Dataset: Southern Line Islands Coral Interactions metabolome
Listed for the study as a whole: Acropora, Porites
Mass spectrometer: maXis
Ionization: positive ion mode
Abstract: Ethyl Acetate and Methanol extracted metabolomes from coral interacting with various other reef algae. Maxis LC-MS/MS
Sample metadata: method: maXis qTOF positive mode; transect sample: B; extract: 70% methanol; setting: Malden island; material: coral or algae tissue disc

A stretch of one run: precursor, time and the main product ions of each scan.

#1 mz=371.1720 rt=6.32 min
-----
  104.104(90)
  105.073(68)
  117.084(57)
  120.088(76)
  129.069(65)
  131.004(62)
  212.206(57)
  259.127(81)
  268.264(60)
  271.128(100)
  291.086(57)
  295.124(57)
  302.065(59)
  313.235(83)
-----

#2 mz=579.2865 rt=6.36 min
-----
  212.990(18)
  235.137(21)
  243.213(20)
  249.003(19)
  251.012(18)
  258.280(19)
  293.060(18)
  304.978(22)
  319.178(19)
  353.265(100)
  354.272(40)
  423.166(20)
  437.101(18)
  576.276(26)
-----

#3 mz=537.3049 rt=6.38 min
-----
  104.107(26)
  132.100(19)
  134.102(12)
  184.082(12)
  268.222(12)
  271.132(19)
  275.131(12)
  287.105(12)
  288.319(19)
  289.150(59)
  290.161(18)
  481.252(12)
  521.365(12)
  537.304(100)
-----

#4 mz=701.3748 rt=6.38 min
-----
  135.083(20)
  210.805(17)
  305.082(14)
  307.119(15)
  375.253(16)
  379.207(17)
  398.874(17)
  437.201(23)
  443.261(17)
  487.226(17)
  513.699(16)
  518.242(17)
  618.289(15)
  701.367(100)
-----

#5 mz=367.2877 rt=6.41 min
-----
  119.087(77)
  121.100(84)
  127.079(41)
  143.079(44)
  144.105(46)
  154.122(40)
  159.098(49)
  179.142(92)
  191.175(68)
  205.119(44)
  258.280(47)
  310.905(41)
  311.073(42)
  349.267(100)
-----

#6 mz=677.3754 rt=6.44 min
-----
  104.106(16)
  145.052(17)
  237.103(18)
  289.147(16)
  344.790(26)
  353.159(15)
  414.259(16)
  417.953(19)
  431.208(17)
  438.187(16)
  502.326(17)
  612.191(17)
  675.436(16)
  677.374(100)
-----

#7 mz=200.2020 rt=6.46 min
-----
  103.057(54)
  104.060(50)
  114.974(54)
  115.975(44)
  120.951(100)
  122.951(41)
  138.960(40)
  139.075(51)
  141.068(44)
  156.080(42)
  156.968(53)
  174.974(44)
  175.974(39)
  184.949(50)
-----

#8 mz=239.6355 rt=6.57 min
-----
  118.923(23)
  119.084(25)
  136.931(100)
  154.942(63)
  158.937(23)
  161.067(25)
  161.132(23)
  172.947(38)
  173.134(29)
  174.944(26)
  184.114(24)
  188.028(24)
  193.097(30)
  228.979(28)
-----

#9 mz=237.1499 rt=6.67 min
-----
  91.057(26)
  102.928(27)
  114.972(30)
  118.921(100)
  118.963(30)
  121.087(45)
  123.077(26)
  136.930(93)
  153.064(42)
  154.951(42)
  172.959(30)
  180.072(42)
  186.947(39)
  187.110(29)
-----

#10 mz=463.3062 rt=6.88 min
-----
  104.102(4)
  111.083(5)
  135.113(5)
  181.104(5)
  184.105(5)
  197.137(6)
  199.099(4)
  200.068(5)
  200.099(5)
  202.143(4)
  321.197(5)
  405.282(4)
  420.170(4)
  463.302(100)
-----

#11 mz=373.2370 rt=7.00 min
-----
  109.112(40)
  111.043(34)
  119.088(34)
  129.072(65)
  145.098(41)
  155.109(33)
  187.156(35)
  234.118(34)
  244.148(37)
  253.089(40)
  259.126(44)
  268.261(35)
  287.107(35)
  371.276(100)
-----

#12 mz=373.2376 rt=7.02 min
-----
  97.008(62)
  133.099(85)
  138.053(64)
  161.019(75)
  183.038(75)
  205.039(60)
  207.105(60)
  259.289(96)
  273.144(74)
  289.113(85)
  327.120(79)
  345.228(63)
  371.275(100)
  373.236(63)
-----

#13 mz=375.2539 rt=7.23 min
-----
  98.121(29)
  103.944(26)
  117.067(30)
  119.087(28)
  123.048(29)
  123.079(29)
  130.078(30)
  163.122(26)
  185.093(28)
  195.152(26)
  233.011(34)
  295.159(26)
  337.190(27)
  375.252(100)
-----

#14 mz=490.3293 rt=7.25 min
-----
  120.982(12)
  146.000(11)
  226.117(10)
  251.127(10)
  367.318(19)
  387.229(11)
  430.264(14)
  446.261(15)
  447.285(100)
  448.284(32)
  449.285(23)
  487.359(16)
  488.338(9)
  488.369(15)
-----

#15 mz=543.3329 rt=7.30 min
-----
  137.136(6)
  163.074(6)
  181.044(9)
  250.090(6)
  273.148(15)
  274.145(6)
  291.224(15)
  293.172(100)
  294.173(16)
  295.181(9)
  349.277(6)
  493.025(6)
  496.327(6)
  543.331(7)
-----

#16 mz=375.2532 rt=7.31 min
-----
  123.079(49)
  135.079(50)
  147.001(42)
  154.075(44)
  160.121(39)
  179.152(49)
  198.131(37)
  219.098(45)
  237.168(47)
  248.155(40)
  264.115(50)
  279.952(40)
  319.185(38)
  375.254(100)
-----

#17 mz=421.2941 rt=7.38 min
-----
  129.070(58)
  149.059(49)
  150.137(56)
  181.080(52)
  193.167(58)
  233.093(49)
  284.180(55)
  291.219(52)
  293.136(63)
  363.296(54)
  403.283(100)
  419.195(53)
  419.230(65)
  419.278(84)
-----

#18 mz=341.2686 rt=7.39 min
-----
  106.087(46)
  119.088(45)
  125.001(48)
  135.083(40)
  149.139(40)
  157.096(45)
  169.107(42)
  175.046(45)
  184.069(81)
  199.973(47)
  213.094(43)
  248.120(55)
  282.322(59)
  341.264(100)
-----

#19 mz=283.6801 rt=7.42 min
-----
  100.051(47)
  109.103(81)
  124.099(48)
  125.137(52)
  173.033(42)
  182.815(52)
  184.071(100)
  189.051(42)
  192.960(75)
  205.139(52)
  210.975(50)
  255.104(47)
  266.033(51)
  274.000(43)
-----

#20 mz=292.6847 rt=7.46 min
-----
  86.095(43)
  104.112(55)
  112.016(48)
  160.051(53)
  160.132(53)
  184.075(100)
  206.118(49)
  216.185(45)
  226.011(60)
  228.978(72)
  275.182(84)
  290.289(46)
  291.147(48)
  292.681(54)
-----

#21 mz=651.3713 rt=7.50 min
-----
  325.177(100)
  326.182(44)
  348.284(23)
  349.174(91)
  351.181(28)
  376.228(21)
  376.321(33)
  484.782(21)
  549.180(41)
  550.411(21)
  575.322(30)
  576.319(32)
  635.319(25)
  649.546(22)
-----

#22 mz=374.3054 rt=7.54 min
-----
  144.093(91)
  145.125(71)
  163.071(91)
  165.132(77)
  180.080(80)
  183.019(68)
  186.099(100)
  224.913(78)
  237.125(68)
  239.139(68)
  245.142(71)
  305.207(71)
  341.186(85)
  372.290(82)
-----

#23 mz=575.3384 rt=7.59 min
-----
  174.113(4)
  273.145(5)
  275.161(9)
  277.175(5)
  299.161(100)
  300.165(27)
  301.163(4)
  325.177(13)
  326.178(5)
-----

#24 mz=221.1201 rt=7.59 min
-----
  114.973(53)
  115.051(47)
  118.931(49)
  125.003(41)
  127.965(41)
  136.115(54)
  149.011(100)
  163.100(43)
  167.104(43)
  179.032(45)
  194.084(46)
  206.985(61)
  208.126(54)
  217.052(45)
-----

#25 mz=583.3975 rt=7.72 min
-----
  174.113(49)
  175.124(33)
  216.144(30)
  271.141(30)
  283.215(32)
  325.174(36)
  325.223(36)
  326.186(36)
  357.237(29)
  365.664(29)
  580.400(59)
  580.850(32)
  581.404(93)
  583.393(100)
-----

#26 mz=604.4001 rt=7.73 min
-----
  195.130(8)
  279.166(9)
  301.138(17)
  301.181(20)
  302.181(13)
  302.208(38)
  303.209(11)
  304.210(9)
  325.177(100)
  326.180(24)
  374.312(15)
  447.284(13)
  601.380(11)
  602.360(13)
-----

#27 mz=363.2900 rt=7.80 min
-----
  95.033(54)
  105.073(50)
  149.108(48)
  152.041(63)
  168.091(54)
  175.023(56)
  189.067(66)
  197.160(52)
  277.122(58)
  305.145(50)
  305.172(49)
  317.179(100)
  335.188(77)
  336.175(58)
-----

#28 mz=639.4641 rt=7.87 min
-----
  120.975(11)
  184.076(13)
  216.938(12)
  258.168(11)
  306.272(12)
  311.161(12)
  325.174(100)
  325.267(12)
  326.179(37)
  327.187(17)
  334.286(19)
  335.163(11)
  337.272(49)
  338.274(15)
-----

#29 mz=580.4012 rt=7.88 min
-----
  147.119(10)
  154.876(11)
  156.104(14)
  174.113(100)
  208.077(16)
  254.082(35)
  293.124(10)
  325.172(46)
  326.178(17)
  337.303(12)
  373.205(14)
  489.165(11)
  577.411(11)
  580.401(39)
-----

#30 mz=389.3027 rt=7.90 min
-----
  149.095(23)
  157.078(25)
  159.035(22)
  159.120(25)
  177.056(26)
  183.121(22)
  184.120(24)
  213.048(22)
  215.013(22)
  343.189(100)
  344.207(39)
  361.210(26)
  387.245(27)
  389.302(49)
-----

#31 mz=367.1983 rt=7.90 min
-----
  107.085(94)
  107.965(85)
  109.062(89)
  135.076(83)
  149.127(89)
  181.078(93)
  201.131(89)
  212.078(89)
  253.260(87)
  256.262(83)
  268.199(85)
  269.243(100)
  281.099(83)
  327.222(96)
-----

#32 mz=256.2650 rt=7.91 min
-----
  102.091(94)
  128.104(38)
  128.962(36)
  154.960(35)
  160.091(34)
  167.918(29)
  169.091(30)
  172.169(34)
  177.095(34)
  179.107(30)
  211.007(30)
  211.091(30)
  220.970(36)
  256.264(100)
-----

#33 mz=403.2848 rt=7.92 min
-----
  121.100(54)
  128.025(57)
  161.110(56)
  175.149(59)
  177.093(54)
  181.048(54)
  213.115(68)
  240.147(72)
  269.126(61)
  313.193(97)
  336.887(62)
  343.195(100)
  387.260(56)
  401.300(56)
-----

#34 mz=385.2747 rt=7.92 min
-----
  97.063(37)
  106.096(36)
  111.119(47)
  115.124(39)
  120.081(51)
  133.092(41)
  141.061(61)
  155.107(43)
  169.019(38)
  202.129(39)
  208.109(44)
  299.159(51)
  343.197(100)
  344.199(63)
-----

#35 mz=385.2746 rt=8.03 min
-----
  109.100(28)
  121.100(31)
  139.042(32)
  139.113(26)
  177.141(35)
  273.138(34)
  295.194(27)
  313.191(31)
  320.275(30)
  321.234(32)
  323.234(28)
  324.194(33)
  343.197(100)
  347.187(28)
-----

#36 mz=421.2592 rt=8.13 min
-----
  115.083(32)
  125.059(35)
  133.062(32)
  153.053(53)
  207.143(34)
  245.157(36)
  309.129(47)
  335.282(34)
  351.184(42)
  351.211(33)
  361.342(36)
  399.239(34)
  419.201(60)
  419.277(100)
-----

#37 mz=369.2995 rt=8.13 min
-----
  109.102(100)
  179.037(84)
  180.144(88)
  183.105(81)
  191.117(81)
  196.105(86)
  203.140(84)
  233.078(79)
  240.138(74)
  242.286(74)
  290.181(76)
  292.917(95)
  299.142(91)
  369.303(78)
-----

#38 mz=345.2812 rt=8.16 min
-----
  119.087(100)
  123.044(66)
  123.118(54)
  131.087(77)
  145.102(58)
  146.102(47)
  159.028(63)
  193.023(47)
  193.070(51)
  229.193(63)
  265.180(62)
  285.252(73)
  317.146(48)
  335.155(70)
-----

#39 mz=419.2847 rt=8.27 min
-----
  171.124(38)
  179.067(30)
  205.028(36)
  253.102(29)
  263.123(31)
  293.135(28)
  355.211(30)
  359.140(34)
  360.193(28)
  361.238(38)
  390.220(27)
  403.202(42)
  417.300(42)
  419.279(100)
-----

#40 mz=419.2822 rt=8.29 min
-----
  150.089(58)
  172.123(52)
  187.013(52)
  187.141(59)
  251.096(55)
  261.102(58)
  264.164(57)
  298.132(51)
  305.179(59)
  318.241(56)
  328.156(51)
  417.244(100)
  417.293(67)
  419.277(60)
-----

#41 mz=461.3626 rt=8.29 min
-----
  107.088(36)
  139.069(40)
  195.059(41)
  235.137(42)
  299.229(61)
  337.129(36)
  344.200(39)
  373.259(37)
  390.142(36)
  401.299(80)
  402.286(46)
  415.335(37)
  459.346(100)
  461.362(97)
-----

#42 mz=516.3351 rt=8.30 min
-----
  165.058(31)
  170.035(32)
  248.126(100)
  249.128(54)
  266.141(46)
  287.162(31)
  289.152(32)
  307.113(41)
  322.234(32)
  360.231(35)
  373.260(41)
  404.202(40)
  456.307(46)
  459.347(34)
-----

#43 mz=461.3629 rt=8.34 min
-----
  139.047(35)
  165.091(30)
  194.089(34)
  224.167(42)
  307.227(35)
  336.280(57)
  361.276(32)
  375.090(34)
  388.291(32)
  415.418(31)
  443.344(43)
  459.293(43)
  459.349(100)
  461.363(51)
-----

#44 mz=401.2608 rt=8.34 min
-----
  109.104(42)
  123.084(49)
  128.012(40)
  131.002(48)
  174.042(41)
  178.989(40)
  194.122(44)
  233.108(51)
  281.214(67)
  299.226(100)
  300.230(59)
  317.235(59)
  355.247(61)
  399.311(40)
-----

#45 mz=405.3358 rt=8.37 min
-----
  136.075(38)
  163.031(36)
  163.092(40)
  164.104(77)
  192.139(53)
  194.122(36)
  206.153(71)
  233.108(36)
  250.178(100)
  254.192(40)
  279.220(48)
  295.198(63)
  297.225(40)
  333.167(38)
-----

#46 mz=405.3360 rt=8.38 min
-----
  95.087(47)
  123.119(36)
  178.116(52)
  192.138(60)
  213.099(35)
  220.106(38)
  236.019(34)
  250.178(100)
  259.127(35)
  266.171(54)
  325.211(34)
  331.218(37)
  333.235(57)
  403.270(47)
-----

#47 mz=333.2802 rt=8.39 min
-----
  93.067(26)
  105.067(24)
  121.100(50)
  131.083(38)
  139.009(25)
  143.079(25)
  163.148(42)
  170.156(24)
  177.090(25)
  190.949(30)
  197.126(25)
  198.197(28)
  241.171(30)
  331.208(100)
-----

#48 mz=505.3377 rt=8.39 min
-----
  147.063(30)
  158.962(46)
  165.052(33)
  168.114(32)
  263.136(34)
  271.126(42)
  277.098(31)
  343.888(29)
  443.342(82)
  445.280(38)
  453.365(28)
  503.362(57)
  503.401(99)
  505.331(100)
-----

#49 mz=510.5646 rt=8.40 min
-----
  104.107(20)
  133.087(13)
  179.180(12)
  215.110(12)
  223.101(11)
  282.337(12)
  289.235(12)
  373.241(13)
  377.243(14)
  403.249(11)
  423.255(12)
  507.334(15)
  508.579(16)
  510.560(100)
-----

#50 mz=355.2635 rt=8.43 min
-----
  105.067(76)
  125.059(90)
  132.072(86)
  139.108(76)
  152.997(81)
  185.079(97)
  185.115(81)
  189.166(100)
  194.106(86)
  195.087(76)
  227.116(98)
  229.100(76)
  235.113(74)
  242.113(74)
-----

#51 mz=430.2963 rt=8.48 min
-----
  121.099(44)
  125.022(27)
  139.985(24)
  178.101(29)
  185.041(24)
  205.003(26)
  221.119(24)
  229.151(25)
  244.142(24)
  314.213(24)
  318.167(54)
  368.406(23)
  371.288(31)
  430.292(100)
-----

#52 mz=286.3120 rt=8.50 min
-----
  102.096(25)
  106.079(24)
  110.100(26)
  114.086(26)
  133.109(33)
  133.966(25)
  143.082(28)
  143.976(28)
  144.135(45)
  175.109(28)
  186.183(30)
  212.140(25)
  267.125(25)
  284.293(100)
-----

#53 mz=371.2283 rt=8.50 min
-----
  95.083(20)
  97.967(20)
  119.017(19)
  123.079(24)
  153.024(27)
  199.065(19)
  251.092(20)
  278.119(20)
  279.150(19)
  283.061(21)
  287.107(19)
  335.241(23)
  355.265(23)
  371.228(100)
-----

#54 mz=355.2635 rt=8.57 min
-----
  95.085(100)
  109.099(47)
  123.117(82)
  151.112(46)
  151.151(53)
  186.123(53)
  189.089(48)
  189.166(48)
  195.091(45)
  197.123(50)
  209.115(45)
  251.120(50)
  319.754(53)
  353.205(45)
-----

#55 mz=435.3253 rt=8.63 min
-----
  123.081(46)
  136.112(44)
  151.149(74)
  165.091(45)
  179.065(49)
  181.115(44)
  209.043(43)
  235.167(44)
  310.210(52)
  373.306(65)
  375.256(83)
  380.825(46)
  433.252(100)
  433.284(71)
-----

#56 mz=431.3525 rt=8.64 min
-----
  121.115(92)
  123.121(84)
  125.137(76)
  161.057(79)
  166.102(76)
  193.120(100)
  218.774(79)
  230.022(87)
  233.093(81)
  238.869(77)
  251.105(73)
  279.127(85)
  291.162(82)
  429.331(85)
-----

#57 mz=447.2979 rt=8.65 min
-----
  175.033(57)
  197.093(54)
  218.118(62)
  305.274(54)
  315.700(62)
  320.104(53)
  333.295(58)
  370.223(52)
  383.282(56)
  385.200(60)
  444.490(54)
  445.271(100)
  445.338(70)
  445.367(67)
-----

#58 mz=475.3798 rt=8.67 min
-----
  123.039(33)
  131.075(31)
  167.102(29)
  187.159(30)
  248.133(31)
  305.099(31)
  307.116(29)
  307.171(31)
  435.331(47)
  436.323(42)
  441.502(31)
  473.191(42)
  473.359(79)
  473.395(100)
-----

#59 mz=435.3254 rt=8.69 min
-----
  112.014(78)
  121.065(89)
  155.074(80)
  165.083(78)
  222.077(82)
  224.179(95)
  237.071(89)
  291.868(85)
  306.136(91)
  347.289(91)
  365.245(87)
  374.339(100)
  416.270(89)
  433.264(100)
-----

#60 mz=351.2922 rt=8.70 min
-----
  107.086(45)
  109.101(43)
  121.102(100)
  123.044(45)
  123.119(51)
  135.079(51)
  137.096(52)
  145.096(52)
  149.128(43)
  167.141(44)
  179.143(45)
  203.986(52)
  219.077(53)
  351.297(69)
-----

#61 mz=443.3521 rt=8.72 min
-----
  86.064(15)
  97.102(10)
  135.083(12)
  149.098(10)
  181.081(12)
  183.073(13)
  243.111(12)
  279.157(11)
  289.205(11)
  305.204(13)
  441.251(18)
  441.346(25)
  441.456(11)
  443.349(100)
-----

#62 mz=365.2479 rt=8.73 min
-----
  123.042(49)
  123.075(47)
  125.059(45)
  149.021(100)
  151.071(47)
  159.126(53)
  189.171(51)
  223.141(49)
  235.095(53)
  253.137(58)
  256.263(77)
  302.896(73)
  319.200(49)
  363.238(52)
-----

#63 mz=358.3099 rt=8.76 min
-----
  95.085(43)
  105.072(100)
  117.049(43)
  124.086(38)
  125.101(49)
  133.103(62)
  145.100(45)
  147.114(42)
  181.099(42)
  189.168(53)
  245.066(40)
  251.148(44)
  271.143(51)
  303.783(55)
-----

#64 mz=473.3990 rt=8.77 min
-----
  145.098(15)
  172.118(14)
  175.030(14)
  177.109(13)
  233.157(13)
  235.207(14)
  253.133(13)
  263.045(21)
  401.221(20)
  417.220(16)
  453.349(13)
  471.309(15)
  471.382(19)
  473.395(100)
-----

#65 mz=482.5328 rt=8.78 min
-----
  95.089(9)
  152.087(9)
  230.248(10)
  243.231(14)
  254.283(33)
  258.277(15)
  259.281(12)
  287.317(10)
  424.965(9)
  464.521(17)
  479.271(21)
  480.268(19)
  480.513(23)
  482.529(100)
-----

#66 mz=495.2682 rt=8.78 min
-----
  108.087(49)
  123.114(49)
  157.101(73)
  193.084(58)
  249.121(50)
  263.167(100)
  310.304(52)
  325.291(55)
  329.197(56)
  385.191(50)
  433.326(72)
  493.271(56)
  493.289(50)
  493.333(71)
-----

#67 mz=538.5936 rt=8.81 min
-----
  123.041(28)
  127.072(23)
  251.091(25)
  277.184(22)
  282.315(35)
  319.152(21)
  383.247(21)
  495.258(82)
  496.260(34)
  536.331(29)
  536.573(97)
  536.592(66)
  536.771(24)
  538.589(100)
-----

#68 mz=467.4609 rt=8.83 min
-----
  137.128(25)
  138.128(29)
  149.130(41)
  157.085(38)
  161.064(28)
  181.149(25)
  187.149(26)
  208.175(25)
  239.211(49)
  263.154(25)
  291.157(27)
  432.408(33)
  449.439(100)
  450.440(76)
-----

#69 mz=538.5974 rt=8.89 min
-----
  137.054(17)
  152.024(12)
  235.131(16)
  263.223(21)
  282.314(16)
  286.307(18)
  303.197(13)
  327.143(12)
  381.797(13)
  506.327(12)
  520.584(23)
  536.341(17)
  536.584(79)
  538.594(100)
-----

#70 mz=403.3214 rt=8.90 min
-----
  111.050(41)
  123.042(31)
  137.131(31)
  167.112(35)
  175.123(31)
  178.061(30)
  287.161(33)
  288.147(31)
  313.189(35)
  331.143(38)
  343.251(30)
  347.199(31)
  365.326(45)
  403.319(100)
-----

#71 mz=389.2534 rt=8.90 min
-----
  109.064(19)
  121.107(22)
  123.039(16)
  149.028(19)
  166.097(17)
  204.092(24)
  211.129(19)
  277.142(19)
  293.118(21)
  304.224(17)
  331.187(17)
  331.230(17)
  387.300(18)
  389.251(100)
-----

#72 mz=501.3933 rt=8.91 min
-----
  135.113(74)
  157.084(76)
  158.962(86)
  169.107(84)
  189.092(76)
  277.168(71)
  286.322(77)
  295.162(70)
  317.293(71)
  357.185(71)
  361.232(100)
  398.826(77)
  481.322(73)
  499.366(93)
-----

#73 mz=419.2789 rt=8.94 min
-----
  98.990(28)
  123.121(24)
  153.049(26)
  161.095(26)
  170.988(23)
  207.099(27)
  207.140(26)
  231.134(26)
  238.112(24)
  263.061(30)
  371.253(43)
  417.213(30)
  417.294(40)
  419.276(100)
-----

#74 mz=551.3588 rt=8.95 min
-----
  134.111(22)
  183.064(24)
  185.079(80)
  204.106(23)
  225.073(38)
  375.230(33)
  438.220(32)
  489.310(37)
  491.355(30)
  492.545(27)
  493.273(24)
  493.560(28)
  549.342(100)
  551.352(68)
-----

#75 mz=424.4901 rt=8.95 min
-----
  107.086(10)
  109.100(11)
  111.119(11)
  119.085(10)
  133.101(10)
  149.131(12)
  152.156(11)
  154.933(10)
  181.056(11)
  203.104(10)
  225.108(10)
  291.196(11)
  313.208(17)
  424.489(100)
-----

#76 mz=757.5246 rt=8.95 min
-----
  172.104(50)
  186.123(48)
  226.957(47)
  247.159(50)
  282.198(47)
  302.204(48)
  421.253(50)
  435.335(48)
  446.372(64)
  712.382(88)
  713.370(100)
  714.387(48)
  755.387(75)
  755.556(81)
-----

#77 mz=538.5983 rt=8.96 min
-----
  123.044(36)
  123.117(35)
  198.218(20)
  265.106(20)
  282.315(22)
  283.323(35)
  367.257(20)
  422.299(26)
  449.084(20)
  461.326(23)
  497.293(28)
  521.579(27)
  536.577(100)
  536.606(84)
-----

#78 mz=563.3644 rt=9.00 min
-----
  108.087(23)
  174.946(20)
  195.102(20)
  226.949(32)
  237.152(25)
  288.918(24)
  425.154(18)
  503.331(21)
  520.577(36)
  560.389(22)
  560.456(28)
  561.343(51)
  561.396(29)
  563.359(100)
-----

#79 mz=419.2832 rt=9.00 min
-----
  109.104(51)
  137.138(44)
  146.989(67)
  192.120(52)
  193.087(44)
  239.087(46)
  249.187(44)
  251.129(47)
  290.309(43)
  388.299(45)
  417.181(67)
  417.226(56)
  417.295(100)
  417.336(63)
-----

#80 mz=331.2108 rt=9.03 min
-----
  121.104(19)
  123.121(22)
  163.069(17)
  163.107(23)
  165.126(24)
  191.007(17)
  212.084(19)
  223.102(23)
  240.264(19)
  290.147(19)
  315.049(20)
  315.166(22)
  329.190(21)
  331.207(100)
-----

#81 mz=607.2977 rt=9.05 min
-----
  137.129(5)
  159.965(5)
  175.134(6)
  235.132(5)
  249.182(5)
  267.144(5)
  447.259(5)
  470.363(5)
  486.194(5)
  547.271(10)
  548.272(6)
  605.405(11)
  605.490(5)
  607.292(100)
-----

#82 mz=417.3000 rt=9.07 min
-----
  125.057(82)
  143.089(79)
  148.123(79)
  173.032(88)
  193.085(89)
  203.188(79)
  249.150(79)
  257.129(88)
  331.225(100)
  359.226(86)
  360.672(88)
  363.289(89)
  369.216(93)
  386.291(86)
-----

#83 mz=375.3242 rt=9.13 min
-----
  123.082(56)
  139.007(57)
  175.039(68)
  187.143(53)
  210.049(61)
  233.139(68)
  248.165(61)
  280.192(58)
  287.148(60)
  289.251(55)
  303.198(55)
  306.144(57)
  373.227(100)
  375.323(62)
-----

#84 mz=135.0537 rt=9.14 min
-----
  52.291(37)
  67.721(41)
  106.065(100)
  121.089(53)
  122.084(35)
-----

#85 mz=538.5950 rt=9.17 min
-----
  123.946(7)
  170.190(6)
  197.088(7)
  219.280(7)
  236.129(10)
  282.311(8)
  283.315(10)
  286.307(11)
  495.299(100)
  496.303(35)
  497.303(11)
  536.344(7)
  536.577(49)
  538.588(63)
-----

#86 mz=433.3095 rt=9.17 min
-----
  97.067(46)
  103.057(47)
  158.962(50)
  202.046(46)
  216.030(43)
  235.143(100)
  249.134(41)
  317.173(44)
  321.176(55)
  335.223(41)
  345.158(54)
  431.278(91)
  431.322(47)
  431.350(52)
-----

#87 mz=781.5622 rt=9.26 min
-----
  301.140(4)
  307.151(5)
  309.129(4)
  391.280(80)
  391.347(6)
  392.284(27)
  393.296(11)
  413.266(100)
  414.270(33)
  415.269(4)
  417.367(9)
  438.504(4)
-----

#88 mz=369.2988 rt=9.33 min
-----
  99.044(37)
  116.106(23)
  127.036(100)
  140.069(21)
  141.046(26)
  164.036(24)
  189.149(24)
  221.106(22)
  269.273(27)
  282.321(29)
  293.138(22)
  307.102(21)
  313.186(34)
  367.249(23)
-----

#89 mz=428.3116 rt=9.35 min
-----
  111.083(37)
  121.104(36)
  141.951(35)
  158.961(100)
  162.089(34)
  171.113(31)
  189.089(32)
  193.054(35)
  252.131(32)
  311.147(32)
  361.232(34)
  365.219(36)
  366.754(44)
  391.168(32)
-----

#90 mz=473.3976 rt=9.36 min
-----
  123.084(16)
  137.095(13)
  206.999(13)
  207.097(21)
  258.171(13)
  263.161(14)
  327.153(13)
  361.157(14)
  387.322(17)
  457.326(21)
  471.316(21)
  471.340(19)
  471.382(17)
  473.393(100)
-----

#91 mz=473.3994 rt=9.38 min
-----
  149.139(21)
  151.034(17)
  161.095(17)
  172.120(17)
  206.087(17)
  280.205(16)
  305.151(17)
  348.184(16)
  365.336(16)
  387.276(18)
  470.391(22)
  471.318(28)
  471.379(57)
  473.394(100)
-----
